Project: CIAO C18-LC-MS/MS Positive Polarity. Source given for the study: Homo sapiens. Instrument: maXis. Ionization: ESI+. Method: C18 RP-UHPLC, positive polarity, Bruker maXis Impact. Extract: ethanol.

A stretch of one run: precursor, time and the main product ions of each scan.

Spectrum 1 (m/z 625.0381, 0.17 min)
622.0283 (100)
623.0310 (19)
540.0061 (12)
477.9897 (4)
558.0160 (4)
393.9705 (3)
475.9929 (2)
455.9869 (2)

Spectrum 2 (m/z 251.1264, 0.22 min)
129.0029 (100)
143.0195 (77)
101.0087 (54)
147.0146 (46)
119.0187 (33)
131.0002 (22)
145.0165 (21)
82.9983 (20)
130.0037 (20)
161.0303 (19)
113.0087 (18)
149.0125 (17)
144.0212 (17)
103.0056 (15)
155.0182 (13)
84.9964 (10)
148.0129 (10)
121.0185 (10)

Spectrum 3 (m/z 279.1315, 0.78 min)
136.0752 (100)
116.0699 (26)
119.0484 (22)
91.0551 (11)
277.1443 (9)
201.0500 (8)
259.1200 (5)

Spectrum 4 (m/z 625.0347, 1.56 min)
622.0287 (100)
623.0314 (19)
540.0057 (12)
477.9891 (4)
558.0165 (4)
475.9933 (3)
393.9714 (3)
455.9875 (2)

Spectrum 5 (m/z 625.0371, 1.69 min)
622.0289 (100)
623.0316 (19)
540.0059 (12)
477.9897 (4)
558.0173 (4)
475.9938 (2)
393.9700 (2)
455.9884 (2)

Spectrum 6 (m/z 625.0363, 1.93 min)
622.0286 (100)
623.0318 (19)
540.0062 (12)
477.9890 (4)
558.0179 (4)
393.9710 (3)
475.9936 (3)
455.9876 (2)

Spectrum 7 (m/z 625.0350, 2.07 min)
622.0285 (100)
623.0315 (19)
540.0067 (12)
477.9898 (4)
558.0161 (4)
475.9941 (3)
455.9874 (2)
393.9713 (2)

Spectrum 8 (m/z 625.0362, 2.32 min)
622.0288 (100)
623.0319 (19)
540.0060 (12)
477.9895 (5)
558.0167 (4)
393.9707 (3)
475.9943 (3)
455.9875 (2)

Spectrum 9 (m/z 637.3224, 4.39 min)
344.1724 (100)
343.1653 (99)
637.3231 (45)
329.1542 (28)
333.0615 (26)
345.1781 (20)
469.2563 (18)
325.1628 (16)
209.0796 (15)
512.2422 (13)
283.1124 (10)
325.1239 (10)
183.0642 (10)
311.0794 (9)
635.3114 (9)
381.1897 (9)
197.0848 (9)
123.0407 (8)

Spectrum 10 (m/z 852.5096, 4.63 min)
852.5110 (100)
459.2256 (1)
471.2190 (1)
477.2363 (1)
430.3310 (1)
211.0937 (1)
255.1208 (1)
593.3292 (1)
489.2466 (1)

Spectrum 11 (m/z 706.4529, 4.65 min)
706.4526 (100)
631.2773 (1)
209.0790 (1)
181.0851 (1)
403.1939 (1)
137.0565 (1)
357.1503 (1)
415.1868 (1)

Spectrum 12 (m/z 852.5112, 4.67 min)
852.5110 (100)
593.3412 (6)
461.2375 (4)
267.1219 (4)
477.2387 (4)
631.2780 (4)
632.2751 (3)
591.3210 (3)
473.2346 (3)
475.2421 (3)
629.2699 (3)
311.1453 (3)
630.2755 (2)
453.2225 (2)
491.2387 (2)
489.2278 (2)
397.1857 (2)
471.2143 (2)

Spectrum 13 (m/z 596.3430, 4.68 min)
344.1731 (100)
343.1661 (44)
345.1768 (36)
593.3326 (26)
470.2639 (22)
468.2491 (16)
469.2552 (16)
594.3359 (15)
596.3510 (6)
346.1806 (5)
471.2682 (5)
285.1599 (2)

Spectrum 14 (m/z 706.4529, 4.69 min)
706.4534 (100)
123.0429 (2)
181.0852 (2)
209.0804 (2)
223.0939 (2)
180.1033 (2)
415.1973 (2)
211.0953 (2)
271.1163 (2)
327.1405 (1)
381.1517 (1)
169.0919 (1)
345.1643 (1)
398.1910 (1)
262.1198 (1)
387.1635 (1)
622.0194 (1)
403.1837 (1)

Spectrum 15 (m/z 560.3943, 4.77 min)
560.3955 (100)
123.0408 (13)
209.0778 (13)
181.0842 (9)
197.0786 (8)
255.1198 (7)
137.0563 (5)
283.1143 (5)
329.1546 (5)
281.1047 (4)
435.2248 (4)
311.1394 (4)
344.1745 (4)
139.0059 (4)
223.0943 (4)
343.1624 (4)
267.1181 (4)
111.0801 (4)

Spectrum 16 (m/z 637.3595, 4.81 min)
468.2479 (100)
466.2345 (77)
593.3326 (47)
467.2386 (43)
344.1740 (37)
469.2518 (28)
343.1665 (17)
591.3167 (17)
387.1920 (15)
594.3363 (15)
464.2175 (13)
301.1564 (12)
465.2261 (12)
345.1758 (7)
329.1515 (7)
255.1197 (6)
197.0786 (6)
589.2997 (5)

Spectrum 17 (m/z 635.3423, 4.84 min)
387.1912 (100)
464.2181 (46)
465.2268 (42)
466.2318 (35)
589.3013 (26)
388.1962 (25)
468.2498 (22)
511.2680 (16)
510.2590 (14)
421.2345 (11)
357.1472 (10)
593.3352 (10)
467.2368 (10)
344.1738 (8)
590.3014 (8)
348.2081 (7)
591.3145 (7)
358.1483 (7)

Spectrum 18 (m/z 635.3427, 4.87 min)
387.1918 (100)
466.2314 (41)
465.2251 (26)
464.2191 (25)
388.1966 (24)
510.2581 (15)
513.2805 (14)
589.3018 (13)
591.3151 (13)
467.2355 (12)
512.2753 (10)
359.1598 (9)
299.1378 (9)
511.2627 (7)
590.3062 (6)
468.2498 (6)
406.2143 (6)
358.1536 (5)

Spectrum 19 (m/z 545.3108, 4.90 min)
421.2355 (100)
419.2195 (62)
297.1594 (42)
420.2252 (42)
422.2401 (36)
271.1443 (29)
298.1662 (24)
545.3124 (24)
418.2141 (20)
404.1968 (16)
406.2127 (15)
543.2958 (12)
123.0423 (11)
272.1465 (10)
209.0786 (7)
197.0765 (7)
405.2032 (6)
181.0818 (6)

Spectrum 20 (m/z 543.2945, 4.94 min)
419.2218 (100)
420.2274 (76)
298.1671 (67)
421.2325 (65)
297.1603 (47)
422.2412 (35)
418.2120 (35)
271.1452 (31)
404.1957 (28)
543.2977 (20)
209.0777 (20)
137.0576 (19)
123.0415 (19)
267.1205 (18)
272.1532 (17)
197.0776 (16)
157.0177 (12)
181.0840 (11)

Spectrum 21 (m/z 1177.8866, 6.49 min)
357.2794 (100)
358.2838 (26)
375.2923 (17)
785.5953 (10)
786.5904 (6)
359.2844 (6)
622.0382 (5)
195.0960 (4)
339.2690 (4)
113.0577 (4)
213.0448 (4)
181.0831 (3)
123.0825 (3)
233.0469 (3)
518.3235 (3)
443.2237 (3)
139.0741 (2)
501.2384 (2)

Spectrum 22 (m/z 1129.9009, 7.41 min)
359.2948 (100)
360.2979 (26)
341.2837 (15)
342.2901 (5)
323.2736 (5)
249.1847 (4)
361.3006 (4)
195.1399 (4)
245.2272 (3)
263.2002 (3)
209.1532 (3)
135.1169 (3)
223.1697 (2)
191.1817 (2)
622.0248 (2)
177.1632 (2)

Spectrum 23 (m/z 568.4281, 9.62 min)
123.0419 (100)
145.1019 (96)
181.0843 (67)
119.0848 (65)
157.1023 (63)
282.2803 (60)
185.1337 (60)
137.0579 (60)
175.1487 (59)
123.0802 (59)
209.1326 (58)
121.1014 (57)
173.1314 (54)
159.1164 (54)
171.1174 (51)
187.1490 (50)
209.0795 (49)
323.1466 (48)

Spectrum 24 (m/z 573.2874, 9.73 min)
329.1566 (100)
123.0415 (81)
181.0821 (63)
571.4678 (62)
197.0783 (52)
255.1201 (48)
313.1602 (41)
209.0772 (38)
311.1463 (37)
573.2874 (33)
223.0935 (33)
183.0612 (31)
195.1001 (31)
237.1104 (29)
137.0565 (28)
123.1157 (28)
139.0737 (27)
163.0735 (23)

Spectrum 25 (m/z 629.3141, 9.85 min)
329.1566 (100)
123.0420 (60)
255.1218 (57)
137.0583 (54)
313.1617 (51)
181.0832 (48)
209.0792 (47)
195.0995 (38)
237.1110 (38)
197.0789 (34)
325.1636 (34)
341.1558 (32)
123.0799 (31)
369.1893 (30)
323.1435 (29)
311.1460 (28)
309.1322 (28)
211.0942 (27)

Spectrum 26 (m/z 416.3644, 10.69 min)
151.0753 (100)
416.3657 (30)
150.0677 (30)
191.1070 (24)
152.0795 (15)
123.0804 (11)
177.0910 (5)
122.0737 (5)
163.0757 (4)
138.0664 (4)
109.0651 (4)
192.1111 (4)
119.0847 (4)
135.0804 (3)
164.0811 (3)
123.0431 (3)
165.0902 (3)
139.0755 (3)

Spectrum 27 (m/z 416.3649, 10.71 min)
151.0752 (100)
416.3645 (33)
150.0671 (28)
191.1066 (26)
152.0799 (17)
177.0902 (11)
123.0804 (9)
122.0722 (5)
192.1101 (5)
163.0748 (3)
135.0803 (3)
209.0778 (2)
164.0824 (2)
124.0865 (2)
205.1229 (2)
95.0849 (2)
149.0976 (2)
169.0875 (2)

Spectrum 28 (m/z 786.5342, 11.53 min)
124.0867 (100)
607.3910 (43)
551.3288 (41)
663.4525 (35)
495.2670 (32)
664.4555 (18)
608.3923 (17)
552.3320 (16)
496.2693 (9)
125.0900 (8)
387.2012 (5)
123.0827 (5)
439.1986 (5)
123.0420 (5)
197.0774 (4)
665.4593 (4)
209.0784 (4)
329.1588 (4)

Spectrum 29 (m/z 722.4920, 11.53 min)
551.3283 (100)
607.3914 (94)
495.2666 (93)
663.4525 (65)
608.3964 (41)
552.3309 (40)
664.4568 (31)
496.2696 (28)
439.2037 (18)
685.4356 (16)
609.3979 (9)
553.3368 (9)
665.4610 (8)
497.2715 (4)
440.2061 (4)
181.0837 (3)
686.4455 (3)
123.0800 (3)

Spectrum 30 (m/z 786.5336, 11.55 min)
124.0867 (100)
551.3286 (36)
607.3922 (36)
495.2662 (30)
663.4522 (29)
608.3960 (17)
552.3320 (14)
664.4568 (14)
496.2711 (9)
125.0897 (8)
439.2026 (4)
123.0416 (3)
609.4027 (3)
553.3362 (3)
665.4606 (3)
122.0967 (2)
255.1194 (2)

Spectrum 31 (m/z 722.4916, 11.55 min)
551.3288 (100)
607.3922 (89)
495.2671 (87)
663.4540 (60)
608.3944 (36)
552.3322 (35)
496.2697 (26)
664.4565 (25)
439.2046 (21)
685.4367 (15)
553.3354 (7)
609.3989 (6)
440.2078 (5)
665.4599 (5)
497.2723 (4)
686.4388 (3)
123.0808 (3)
97.0642 (2)

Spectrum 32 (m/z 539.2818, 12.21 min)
282.2794 (100)
123.0411 (66)
237.1100 (41)
209.0804 (30)
124.0860 (27)
539.2885 (27)
181.0854 (27)
295.1502 (25)
299.3055 (24)
235.1319 (23)
255.1195 (23)
197.0780 (21)
195.1012 (21)
251.1263 (20)
193.0824 (19)
179.1054 (19)
223.0954 (18)
295.1136 (17)

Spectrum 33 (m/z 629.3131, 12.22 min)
329.1573 (100)
181.0837 (55)
255.1207 (52)
123.0413 (50)
209.0783 (40)
137.0577 (39)
325.1620 (32)
197.0795 (31)
195.0985 (29)
313.1629 (28)
311.1458 (27)
237.1102 (23)
323.1515 (22)
183.0629 (22)
309.1294 (20)
251.1268 (20)
341.1612 (20)
223.0945 (19)

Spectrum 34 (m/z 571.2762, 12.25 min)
329.1569 (100)
123.0416 (89)
181.0830 (67)
197.0789 (61)
209.0781 (48)
255.1206 (45)
311.1477 (43)
313.1644 (40)
195.1005 (35)
193.0845 (31)
137.0563 (31)
237.1093 (30)
177.0883 (29)
569.2925 (29)
235.1315 (26)
179.0688 (26)
327.1417 (24)
295.1473 (23)

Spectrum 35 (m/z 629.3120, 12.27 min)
329.1575 (100)
255.1204 (49)
123.0416 (45)
181.0836 (43)
209.0799 (35)
197.0797 (34)
137.0577 (30)
341.1568 (27)
313.1631 (26)
195.0991 (24)
325.1610 (21)
193.0859 (21)
323.1455 (20)
253.1034 (20)
629.3129 (20)
627.5349 (18)
237.1102 (17)
311.1472 (16)

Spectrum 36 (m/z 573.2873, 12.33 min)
329.1585 (100)
123.0414 (94)
181.0835 (61)
255.1199 (61)
313.1617 (54)
195.0994 (46)
137.0570 (39)
237.1090 (35)
183.0647 (34)
197.0784 (33)
211.0925 (32)
253.1058 (29)
179.0665 (28)
251.1251 (26)
209.0790 (26)
269.1384 (25)
571.5035 (24)
327.1406 (23)

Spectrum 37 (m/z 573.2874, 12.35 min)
329.1565 (100)
123.0416 (62)
181.0833 (52)
311.1463 (51)
255.1192 (50)
195.0987 (47)
209.0786 (47)
197.0783 (44)
313.1624 (42)
137.0577 (41)
223.0933 (38)
183.0637 (37)
253.1046 (30)
179.0692 (29)
295.1525 (29)
237.1102 (28)
239.1241 (27)
571.4721 (25)

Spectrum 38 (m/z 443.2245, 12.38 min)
123.0419 (100)
255.1194 (80)
181.0844 (54)
183.0635 (52)
237.1115 (43)
197.0767 (43)
195.0996 (36)
137.0574 (35)
209.0778 (34)
443.2212 (34)
179.1037 (32)
223.0927 (31)
235.1295 (30)
121.0617 (29)
313.1630 (25)
124.0873 (24)
237.1470 (24)
177.0874 (22)

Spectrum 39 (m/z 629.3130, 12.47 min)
329.1580 (100)
181.0838 (53)
137.0572 (52)
197.0785 (48)
123.0409 (45)
313.1630 (34)
255.1205 (33)
209.0791 (31)
311.1452 (29)
341.1578 (28)
267.1190 (27)
325.1623 (26)
330.1598 (24)
183.0629 (22)
323.1453 (22)
295.1534 (21)
369.1883 (20)
237.1103 (20)

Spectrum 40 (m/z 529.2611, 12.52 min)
123.0420 (100)
181.0845 (47)
209.0782 (47)
255.1219 (40)
267.1209 (37)
195.1004 (33)
197.0780 (32)
223.0935 (28)
179.0695 (28)
329.1554 (26)
137.0572 (26)
283.1143 (26)
183.0627 (23)
251.1275 (21)
253.1038 (20)
121.0616 (19)
211.0942 (19)
165.0524 (18)

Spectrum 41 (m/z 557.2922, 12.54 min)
123.0411 (100)
181.0842 (76)
197.0784 (58)
195.0995 (52)
255.1190 (43)
329.1563 (42)
237.1098 (38)
313.1634 (34)
235.1301 (34)
557.2916 (32)
253.1061 (32)
137.0576 (29)
295.1156 (28)
223.0942 (27)
295.1510 (26)
183.0625 (25)
177.0874 (24)
209.0777 (24)

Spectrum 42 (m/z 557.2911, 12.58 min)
123.0420 (100)
181.0837 (86)
195.0997 (67)
255.1219 (58)
197.0780 (52)
209.0787 (45)
137.0560 (43)
237.1085 (43)
295.1528 (37)
311.1453 (36)
557.2966 (31)
253.1441 (31)
313.1602 (30)
329.1579 (28)
177.0889 (28)
223.0936 (27)
211.0936 (27)
555.3059 (26)

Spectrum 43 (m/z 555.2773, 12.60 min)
123.0415 (100)
181.0843 (83)
137.0570 (45)
209.0784 (43)
237.1109 (43)
195.1000 (42)
197.0779 (40)
251.1244 (39)
223.0952 (37)
295.1141 (34)
295.1499 (33)
329.1570 (32)
255.1196 (32)
183.0620 (31)
313.1627 (31)
311.1460 (30)
193.0834 (28)
211.0957 (27)

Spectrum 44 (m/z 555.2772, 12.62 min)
123.0415 (100)
181.0842 (69)
197.0795 (60)
237.1107 (59)
209.0777 (56)
179.0681 (48)
313.1609 (44)
223.0927 (43)
255.1218 (42)
251.1253 (41)
295.1151 (39)
137.0577 (37)
253.1049 (36)
193.0840 (35)
267.1214 (35)
235.1297 (34)
555.2827 (33)
195.1001 (31)

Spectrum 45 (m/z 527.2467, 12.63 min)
123.0417 (100)
209.0791 (75)
181.0830 (62)
267.1201 (49)
237.1086 (45)
525.2707 (44)
223.0907 (40)
137.0562 (34)
197.0801 (32)
193.0851 (31)
207.1004 (30)
195.1001 (29)
253.1053 (29)
283.1173 (28)
183.0632 (26)
163.0735 (26)
235.1307 (25)
295.1515 (25)

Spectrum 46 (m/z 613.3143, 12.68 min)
329.1568 (100)
123.0416 (68)
313.1615 (62)
255.1204 (54)
181.0829 (48)
209.0790 (46)
237.1094 (42)
295.1528 (42)
183.0626 (42)
137.0564 (38)
251.1263 (37)
197.0786 (35)
177.0881 (35)
341.1560 (34)
311.1469 (33)
223.0938 (33)
195.0989 (33)
369.1894 (27)

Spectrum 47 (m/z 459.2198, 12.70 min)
255.1202 (100)
123.0411 (77)
197.0777 (62)
181.0844 (58)
183.0621 (52)
137.0564 (39)
269.1349 (35)
457.2436 (32)
165.0517 (31)
209.0773 (31)
179.0674 (24)
237.1114 (24)
211.0942 (23)
325.1646 (21)
329.1584 (20)
195.0992 (19)
457.3213 (18)
223.0922 (17)

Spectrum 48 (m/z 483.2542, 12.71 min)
123.0415 (100)
181.0829 (71)
237.1093 (62)
193.0834 (46)
209.0777 (44)
223.0941 (43)
255.1207 (42)
235.1291 (38)
195.0993 (32)
137.0578 (28)
277.1415 (28)
293.1367 (27)
177.0881 (27)
295.1480 (25)
253.1025 (25)
481.2364 (25)
481.2772 (24)
197.0778 (24)

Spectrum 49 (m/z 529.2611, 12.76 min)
123.0410 (100)
181.0844 (78)
209.0787 (71)
197.0783 (63)
137.0577 (57)
267.1198 (54)
223.0936 (49)
255.1221 (45)
251.1272 (42)
329.1533 (37)
237.1102 (37)
529.2619 (34)
283.1176 (33)
195.0975 (33)
207.1015 (31)
179.1048 (30)
253.1058 (29)
183.0618 (28)

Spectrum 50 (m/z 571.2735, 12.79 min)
123.0417 (100)
329.1574 (96)
137.0565 (82)
181.0845 (77)
209.0782 (68)
223.0925 (59)
197.0784 (57)
255.1186 (54)
267.1189 (53)
183.0626 (52)
237.1098 (46)
311.1461 (37)
211.0966 (37)
253.1043 (36)
313.1631 (35)
283.1172 (33)
193.0845 (33)
569.2956 (31)

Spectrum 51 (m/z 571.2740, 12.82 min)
329.1562 (100)
181.0835 (97)
123.0413 (66)
255.1200 (64)
137.0575 (54)
195.0975 (47)
197.0778 (47)
209.0776 (41)
313.1635 (37)
267.1183 (37)
237.1103 (36)
179.0688 (32)
253.1037 (30)
569.2918 (30)
183.0637 (29)
251.1262 (26)
295.1135 (24)
269.1345 (24)

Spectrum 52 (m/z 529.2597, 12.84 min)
123.0408 (100)
181.0831 (80)
209.0789 (73)
197.0792 (63)
223.0952 (53)
137.0568 (50)
195.0999 (44)
267.1203 (42)
255.1198 (38)
329.1579 (32)
237.1080 (32)
235.1295 (29)
271.1146 (29)
251.1266 (28)
283.1142 (28)
193.0816 (27)
325.1639 (27)
211.0904 (27)

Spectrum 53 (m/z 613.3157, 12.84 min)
329.1567 (100)
123.0413 (90)
181.0829 (80)
313.1614 (71)
237.1087 (66)
255.1207 (63)
197.0791 (57)
209.0779 (56)
195.0987 (50)
183.0631 (45)
311.1458 (39)
341.1592 (39)
295.1489 (39)
137.0573 (38)
325.1627 (33)
253.1044 (32)
323.1451 (32)
613.3174 (32)

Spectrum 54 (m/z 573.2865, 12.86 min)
329.1578 (100)
181.0840 (96)
123.0419 (81)
195.1005 (64)
255.1205 (62)
197.0785 (55)
137.0569 (46)
237.1101 (42)
313.1615 (40)
209.0778 (36)
193.0824 (31)
267.1187 (28)
571.3088 (27)
183.0631 (26)
211.0924 (26)
311.1464 (24)
223.0941 (23)
325.1608 (22)

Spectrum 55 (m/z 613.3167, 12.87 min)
329.1579 (100)
123.0412 (81)
255.1192 (51)
209.0775 (47)
181.0832 (46)
137.0570 (46)
237.1089 (44)
313.1617 (43)
195.0988 (40)
197.0788 (37)
311.1459 (37)
253.1045 (35)
251.1268 (34)
223.0948 (30)
235.1319 (27)
341.1597 (26)
193.0841 (23)
295.1522 (23)

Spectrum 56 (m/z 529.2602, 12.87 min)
123.0421 (100)
181.0832 (67)
209.0787 (62)
137.0561 (49)
197.0792 (45)
255.1191 (45)
267.1191 (44)
529.2605 (37)
283.1161 (36)
211.0938 (34)
195.1000 (32)
193.0832 (29)
223.0923 (29)
237.1113 (28)
183.0618 (27)
329.1557 (26)
210.0835 (25)
179.0681 (24)

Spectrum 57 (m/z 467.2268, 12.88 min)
123.0405 (100)
237.1104 (56)
181.0822 (49)
465.2490 (46)
223.0954 (46)
221.1134 (40)
209.0777 (39)
277.1401 (38)
193.0849 (38)
467.2285 (33)
235.1325 (32)
137.0559 (31)
163.0755 (30)
205.0826 (28)
177.0890 (28)
267.1204 (25)
265.1040 (23)
335.1820 (23)

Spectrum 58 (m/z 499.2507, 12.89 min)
123.0415 (100)
255.1203 (64)
181.0828 (59)
209.0764 (48)
195.0994 (44)
237.1080 (42)
137.0566 (37)
193.0835 (37)
197.0787 (34)
183.0623 (32)
499.2503 (31)
223.0949 (30)
121.0613 (29)
295.1519 (29)
267.1199 (29)
235.1305 (27)
179.0674 (27)
251.1264 (27)

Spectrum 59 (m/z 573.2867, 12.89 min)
329.1562 (100)
123.0407 (93)
255.1205 (75)
181.0842 (68)
197.0775 (65)
313.1629 (46)
183.0628 (44)
137.0570 (42)
209.0786 (41)
195.0990 (37)
237.1099 (33)
179.0680 (32)
573.2863 (28)
223.0929 (26)
253.1424 (25)
253.1045 (24)
571.5023 (21)
239.0894 (20)

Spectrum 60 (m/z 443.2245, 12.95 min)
123.0414 (100)
255.1202 (79)
237.1113 (49)
181.0840 (48)
183.0626 (45)
197.0777 (45)
209.0779 (45)
195.1003 (36)
223.0931 (35)
443.2236 (34)
237.1460 (33)
283.1161 (32)
251.1274 (31)
295.1507 (29)
235.1316 (28)
177.0880 (25)
121.0614 (22)
137.0556 (22)

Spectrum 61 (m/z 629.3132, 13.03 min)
329.1573 (100)
123.0410 (50)
181.0838 (48)
209.0787 (47)
255.1203 (47)
313.1628 (46)
197.0789 (39)
195.0997 (38)
311.1468 (31)
325.1628 (30)
341.1563 (28)
237.1096 (28)
137.0574 (28)
183.0627 (26)
295.1508 (26)
327.1408 (23)
297.1289 (23)
179.0668 (22)

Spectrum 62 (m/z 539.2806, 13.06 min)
123.0420 (100)
181.0848 (74)
237.1102 (59)
193.0830 (45)
209.0786 (45)
195.1004 (42)
255.1206 (38)
282.2795 (38)
295.1512 (37)
251.1245 (37)
293.1373 (37)
253.1399 (34)
137.0569 (34)
177.0866 (33)
179.0677 (33)
265.1043 (33)
267.1192 (31)
223.0943 (31)
